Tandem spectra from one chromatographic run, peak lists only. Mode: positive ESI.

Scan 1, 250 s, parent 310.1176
strong (>30%): 181.072
medium (5-30%): 154.061 182.075 219.089 247.084 262.095 264.112 290.090 308.102 310.118

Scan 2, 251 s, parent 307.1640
strong (>30%): 181.071 219.088 247.084 262.095 264.111
medium (5-30%): 182.075 220.092 248.086 249.087 263.098 265.114 280.107 290.090
weak (<5%): 154.060 206.079 217.071 252.112

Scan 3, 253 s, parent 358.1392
strong (>30%): 156.076 166.093 229.094
medium (5-30%): 157.079 158.056 168.076 183.087 188.067 201.099 202.094 211.141 249.099 285.121 295.104 313.165
weak (<5%): 212.100 212.125 230.097

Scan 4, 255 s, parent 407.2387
strong (>30%): 197.124 211.140 215.135 229.093 230.132
medium (5-30%): 120.076 128.102 159.071 164.054 168.099 183.087 194.111 196.094 204.060 213.120 225.157 245.151 258.131 275.075 323.197 334.211 360.189

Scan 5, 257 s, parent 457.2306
strong (>30%): 136.071 201.120 283.143 294.143
medium (5-30%): 120.076 137.075 166.082 183.109 202.122 229.115 231.108 243.131 257.128 276.086 277.118 284.144 287.194 295.147 311.123 312.153 340.150 358.163

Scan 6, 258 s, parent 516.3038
strong (>30%): 133.081 155.065 173.077 177.107 199.092 243.120 261.131 277.117 287.147 305.157 499.275
medium (5-30%): 125.054 151.092 166.082 175.092 187.067 213.120 239.147 270.107 331.174 349.185 500.278

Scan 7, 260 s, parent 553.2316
strong (>30%): 166.082 231.110 277.117
medium (5-30%): 120.076 167.085 232.113 259.106 278.120

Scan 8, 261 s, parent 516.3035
strong (>30%): 133.081 155.065 159.087 166.082 173.076 177.108 199.093 213.121 231.109 239.144 241.150 243.116 257.134 261.128 262.028 262.090 277.115 285.126 286.038 411.223 455.248 499.279

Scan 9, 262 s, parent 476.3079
strong (>30%): 133.080 213.120 264.122 391.165
medium (5-30%): 159.087 177.108 198.088 214.122 215.136 228.099 230.114 234.120 244.094 246.110 265.124 292.117 313.154 345.157 392.169 421.176 439.187 440.191

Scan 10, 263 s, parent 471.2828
strong (>30%): 215.136 243.131
medium (5-30%): 159.087 197.125 198.088 213.120 214.151 216.139 225.121 229.151 244.094 391.165
weak (<5%): 116.066 244.134 264.121 421.177 439.186

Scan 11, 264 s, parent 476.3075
strong (>30%): 159.087 198.088 199.177 213.120 264.120 391.166
medium (5-30%): 133.080 166.083 177.108 214.123 215.135 216.138 228.097 244.095 246.109 261.155 307.163 313.153 392.168 421.175 422.178 439.189

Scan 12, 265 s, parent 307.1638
strong (>30%): 114.086 120.075 134.090 144.076 162.087 174.086 178.082 181.072 208.092 209.066 280.163
medium (5-30%): 162.872 163.119 164.868 180.863 191.078 202.082 211.082 217.105 223.138 265.099 265.152

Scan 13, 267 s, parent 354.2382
strong (>30%): 167.150 195.145
medium (5-30%): 144.097 168.153 183.182 223.140 257.184

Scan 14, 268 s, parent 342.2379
strong (>30%): 162.087 172.129 183.145 197.125
medium (5-30%): 116.066 129.060 134.091 144.076 155.102 156.105 164.077 169.071 169.128 184.071 184.093 184.148 185.161 198.127 205.100 207.108 215.078 253.094

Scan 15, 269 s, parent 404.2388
strong (>30%): 144.097
medium (5-30%): 150.086 169.166 180.061 182.076 186.087 190.082 192.097 197.125 197.160 208.094 226.103 227.114 228.101 241.152 244.117 245.126 245.148 246.109 257.183 319.165 343.164

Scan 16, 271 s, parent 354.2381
strong (>30%): 167.149 197.125
medium (5-30%): 114.086 118.081 129.060 151.119 158.113 160.070 166.092 169.129 184.102 193.092 195.145 211.140 225.120 241.096 280.131 288.133 310.211 312.205 313.165 331.175

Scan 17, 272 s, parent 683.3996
strong (>30%): 197.125 225.119 245.127 342.201
medium (5-30%): 116.067 118.080 198.126 213.120 246.128 287.195 321.180 340.185 341.163 345.139 364.184 370.132 396.121 397.126 398.120 403.178 438.158 474.173

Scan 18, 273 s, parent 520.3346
strong (>30%): 133.080 177.108
medium (5-30%): 175.092 178.111 213.120 221.134 245.126
weak (<5%): 503.306

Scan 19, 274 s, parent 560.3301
strong (>30%): 133.081 177.107 195.118 199.091 213.119 216.095 257.128 261.129 287.147 302.168 329.181
medium (5-30%): 211.105 214.124 215.135 245.125 305.160 311.196 330.163 331.174 357.111 402.180 403.194

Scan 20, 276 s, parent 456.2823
strong (>30%): 200.135 201.119 217.134 228.131 245.128
medium (5-30%): 155.102 166.082 172.128 173.124 175.067 194.112 201.138 202.122 211.104 213.118 215.135 229.116 229.151 242.147 263.136 282.178 360.192

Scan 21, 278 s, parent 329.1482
strong (>30%): 136.070 141.097 158.091 169.093 170.092 211.104
medium (5-30%): 119.046 120.076 127.082 144.075 152.101 153.098 155.077 156.074 156.097 168.076 170.055 170.076 184.095 185.102 197.088 250.104

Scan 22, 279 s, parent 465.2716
strong (>30%): 178.082 197.124 222.112
medium (5-30%): 158.088 162.087 182.078 186.084 188.069 198.128 204.136 205.086 213.120 215.136 225.043 225.121 257.182 274.106 291.170 292.170 296.996 385.176 448.246

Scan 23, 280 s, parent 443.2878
strong (>30%): 185.161 187.140 197.124 213.156 215.135 229.152
medium (5-30%): 116.065 136.070 183.145 186.164 188.143 198.127 199.176 211.140 214.159 216.139 230.154 299.137 310.212 326.206 327.209 330.213

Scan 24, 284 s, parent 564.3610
strong (>30%): 133.081 177.107 213.119
medium (5-30%): 131.065 134.084 175.091 178.111 214.123 221.135 230.135 265.159 279.142 283.175 293.158 312.152 318.180 319.180 322.155 547.336
weak (<5%): 185.161 262.025 503.306

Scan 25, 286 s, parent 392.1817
strong (>30%): 149.019 169.093 201.119 245.126 264.168
medium (5-30%): 120.076 136.070 141.097 158.093 165.051 183.109 188.065 198.109 211.105 234.073 236.172 246.129 247.140 299.047 317.056 353.171 371.180

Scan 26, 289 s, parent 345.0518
strong (>30%): 155.102 172.128
medium (5-30%): 156.105 164.101 170.056 173.132 183.108 184.092 185.096 212.088 229.151 237.100 299.045 300.048 317.057
weak (<5%): 170.089 193.087 215.077 232.094 239.113 245.125 271.049

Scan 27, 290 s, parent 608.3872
strong (>30%): 133.080 177.108 213.119 310.175
medium (5-30%): 134.084 175.091 178.111 195.109 214.122 221.135 245.126 245.182 246.186 270.107 281.146 283.173 295.142 311.177 341.113 354.144 435.188 591.361

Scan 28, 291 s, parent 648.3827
strong (>30%): 133.080 177.107 213.120 245.183 335.081
medium (5-30%): 151.091 195.115 199.175 229.151 262.026 279.132 281.150 287.148 310.158 323.116 337.174 366.140 380.163 380.191 426.230 472.174 501.128

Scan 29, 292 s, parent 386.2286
strong (>30%): 146.092 156.074 162.086 167.029 176.066 191.065 192.098 199.140 202.082 208.093 209.126 212.123 220.093 222.121 227.134 245.126
medium (5-30%): 180.100 200.103 209.069 210.070 211.140 212.087

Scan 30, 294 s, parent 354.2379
strong (>30%): 146.092 167.149 192.098
medium (5-30%): 147.094 155.113 168.153 195.145 201.099 201.120 223.141 257.185 323.173
weak (<5%): 159.087 183.182 199.082

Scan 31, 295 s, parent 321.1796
strong (>30%): 128.101 162.086
medium (5-30%): 120.077 126.049 130.059 144.074 156.108 159.087 164.064 174.057 174.086 178.055 188.066 208.092 221.068 233.128 257.092 262.084 276.084 279.092 307.138 319.109

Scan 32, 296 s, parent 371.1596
strong (>30%): 160.071 178.082 188.066
medium (5-30%): 116.064 120.076 128.101 146.055 149.055 159.087 161.075 166.119 179.084 180.061 196.092 198.086 202.139 208.094 212.125 212.954 213.063 229.094 231.111

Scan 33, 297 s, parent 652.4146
strong (>30%): 133.080 177.108 213.119 310.175
medium (5-30%): 131.066 175.092 201.119 207.073 209.124 213.061 213.154 221.136 229.096 233.132 275.136 279.131 309.187 311.173 311.310 328.186 371.159 484.173

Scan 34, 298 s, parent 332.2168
strong (>30%): 127.081 155.076 169.071 170.055 170.076 173.123 197.088
medium (5-30%): 120.077 130.060 140.064 143.111 146.055 152.066 154.119 170.093 182.092 194.090 198.090 215.116 241.130 271.174 329.170

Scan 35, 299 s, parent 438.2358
strong (>30%): 141.097 172.129 183.145 185.160 211.140 229.152 269.184 279.143 280.116 349.084
medium (5-30%): 159.086 169.093 184.148 195.108 199.176 213.119 230.135 231.166 238.105 252.131 290.112 418.179

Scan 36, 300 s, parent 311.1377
strong (>30%): 120.076 136.070 238.119
medium (5-30%): 114.037 119.044 121.079 135.062 137.074 146.055 147.063 177.098 205.093 221.092 239.123
weak (<5%): 107.043 132.076 248.105

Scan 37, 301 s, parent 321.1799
strong (>30%): 128.102 144.076 162.087 208.093
medium (5-30%): 120.076 129.105 134.092 156.075 160.072 162.025 163.089 176.012 178.028 189.097 190.020 204.007 208.032 231.120 233.124 260.104
weak (<5%): 166.082 180.098

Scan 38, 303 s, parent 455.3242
strong (>30%): 199.177 227.172
medium (5-30%): 118.081 155.101 166.081 172.129 187.140 188.067 197.126 200.180 201.119 211.105 213.119 215.078 215.135 227.136 228.176 229.152 245.184 266.148 269.184 452.235

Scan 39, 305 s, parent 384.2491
strong (>30%): 112.071 179.150 197.124 225.157
medium (5-30%): 160.071 165.135 172.128 180.153 197.161 198.110 198.129 200.124 207.147 208.148 225.120 226.153 229.152 235.143 239.135 248.126 253.153 287.193

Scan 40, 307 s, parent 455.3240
strong (>30%): 199.177 227.172
medium (5-30%): 156.076 200.180 228.175 229.094 229.152

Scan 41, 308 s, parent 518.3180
strong (>30%): 133.081 177.108 195.119 213.120 239.145 243.121 272.153 283.173 287.148 304.164 327.166 327.200 331.175 344.196 371.226 501.291 501.797 515.227 515.265 516.213 516.244
medium (5-30%): 194.113

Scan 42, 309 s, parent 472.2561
strong (>30%): 219.146 244.105 247.142
medium (5-30%): 116.067 120.076 130.060 159.087 172.130 214.104 220.148 227.079 229.151 245.108 248.145 454.196
weak (<5%): 188.066 205.094 285.125 406.232

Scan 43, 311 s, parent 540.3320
strong (>30%): 133.081 177.108 195.118 213.120 221.134 239.146 243.120 279.167 283.173 287.146 327.200 331.176 371.229 375.201 376.219 415.254 418.235 419.234 502.258 520.268 523.307 538.282

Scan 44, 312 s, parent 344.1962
strong (>30%): 158.092 183.088 186.108
medium (5-30%): 141.096 143.113 144.076 155.102 156.076 158.113 168.076 170.055 170.091 172.128 176.124 183.145 184.071 184.092 185.103 186.086 187.141 196.072 215.078

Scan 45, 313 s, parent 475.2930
strong (>30%): 219.146 244.106 247.141
medium (5-30%): 159.088 172.129 184.090 187.084 188.067 201.118 203.135 213.120 214.103 216.109 220.149 227.078 229.152 245.109 264.121 269.146 273.175 285.121 395.217

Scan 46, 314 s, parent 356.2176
strong (>30%): 197.124
medium (5-30%): 129.061 132.097 169.128 169.165 198.128 207.108 209.125 221.125
weak (<5%): 134.091 181.130 183.087 353.207

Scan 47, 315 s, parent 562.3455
strong (>30%): 133.081 177.108 195.118 199.091 213.120 239.147 243.119 269.184 283.173 287.147 327.198 463.256 545.317 559.253 560.269
medium (5-30%): 175.092 291.168 331.174 371.227 375.203 419.227 545.820

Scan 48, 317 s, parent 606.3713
strong (>30%): 133.081 177.108 195.119 213.119 221.134 239.145 243.120 250.140 272.151 283.173 287.147 331.173 589.344 589.847
medium (5-30%): 199.093 228.125 269.184 294.165 327.200 371.227 375.200 415.254

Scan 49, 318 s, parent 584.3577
strong (>30%): 133.080 177.108 213.120 239.146 243.085 243.118 247.126 250.140 269.183 283.174 327.200 331.174 332.983 342.238 344.197 581.257
medium (5-30%): 175.091 221.135 340.039 415.252 459.280 567.841

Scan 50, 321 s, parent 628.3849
strong (>30%): 133.080 177.108 195.119 221.135 239.146 243.120 269.184 283.173 287.147 327.200 331.174 371.227 415.254 611.359
medium (5-30%): 155.065 199.093 219.119 250.140 265.161 294.165 375.201 459.280

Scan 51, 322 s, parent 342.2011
strong (>30%): 183.145
medium (5-30%): 141.097 148.109 155.102 158.091 164.103 169.093 172.128 182.113 183.109 184.113 184.148 185.153 197.124 199.087 211.104 211.139 212.089 213.091 245.184 262.969 309.084

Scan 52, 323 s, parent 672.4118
strong (>30%): 133.081 177.108 239.145 243.120 283.172 327.201
medium (5-30%): 175.092 195.119 201.108 213.121 219.118 221.133 250.138 269.184 287.147 331.172 342.239 371.229 375.201 415.255 419.228 459.283

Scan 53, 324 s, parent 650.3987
strong (>30%): 133.080 177.108 221.136 239.145 243.119 269.183 283.173 287.147 327.200 331.174 371.227 415.254 633.370
medium (5-30%): 175.092 199.093 213.119 265.162 375.203 419.229 459.279 463.255 633.871

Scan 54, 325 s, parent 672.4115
strong (>30%): 133.080 177.107 221.135 239.146 243.119 283.174 287.148 327.201 331.176 371.227 415.253
medium (5-30%): 195.119 228.124 250.138 265.162 316.180 375.202 419.228 459.281 503.308 655.385 655.890

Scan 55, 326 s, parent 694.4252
strong (>30%): 133.081 177.108 221.135 239.145 283.173 287.147 327.201 331.176 371.227 419.227
medium (5-30%): 175.091 195.118 199.093 213.120 219.119 243.121 272.153 309.189 375.202 415.256 503.310 677.400

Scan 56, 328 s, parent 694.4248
strong (>30%): 133.081 177.108 239.146 243.120 283.173 327.201 331.175
medium (5-30%): 175.092 195.118 213.120 219.118 221.135 228.124 287.147 338.194 371.228 375.203 415.254 459.282 507.281 677.399 677.902

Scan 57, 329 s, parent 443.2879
strong (>30%): 172.128 183.145 211.141
medium (5-30%): 155.077 156.079 169.092 173.087 173.131 184.148 193.082 199.177 205.067 229.094 229.151 231.166 411.250
weak (<5%): 215.078 227.172 254.146 269.183 273.132 308.074

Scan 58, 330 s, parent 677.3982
strong (>30%): 133.081 177.107 269.183 663.419
medium (5-30%): 172.130 195.117 213.121 221.136 239.148 265.163 273.181 275.182 283.174 295.161 310.172 327.200 331.175 548.205 664.423 675.273 675.308 675.368

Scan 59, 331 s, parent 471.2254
strong (>30%): 156.076 172.129 229.094 269.184
medium (5-30%): 157.079 173.131 183.087 185.103 217.130 229.152 230.098 239.115 270.187 398.208 422.208
weak (<5%): 168.076 171.145 399.211

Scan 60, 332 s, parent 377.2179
strong (>30%): 120.076 186.087 188.042 194.112 210.105 211.103 231.111 245.100 258.919 260.898 274.914 275.149 334.212 377.218
medium (5-30%): 186.109 197.126 233.090 238.141 258.120 273.131 304.126 321.152

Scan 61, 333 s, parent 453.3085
strong (>30%): 172.129 269.184
medium (5-30%): 173.132 270.187
weak (<5%): 157.128

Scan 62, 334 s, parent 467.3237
strong (>30%): 172.129 229.094 269.184
medium (5-30%): 156.076 171.145 173.132 270.187 398.208

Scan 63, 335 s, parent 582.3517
strong (>30%): 172.128 269.184
medium (5-30%): 185.124 270.187
weak (<5%): 157.129

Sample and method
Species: Aspergillus niger
Instrument: impact II
Study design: Aspergillus niger ATCC 1015 was grown in three different media (YPD, AF6 and EG:JM) to compare its metabolite profiles.
Run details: medium: EG:JM; strain: ATCC 1015
Study: Aspergillus niger ATCC 1015 in different media
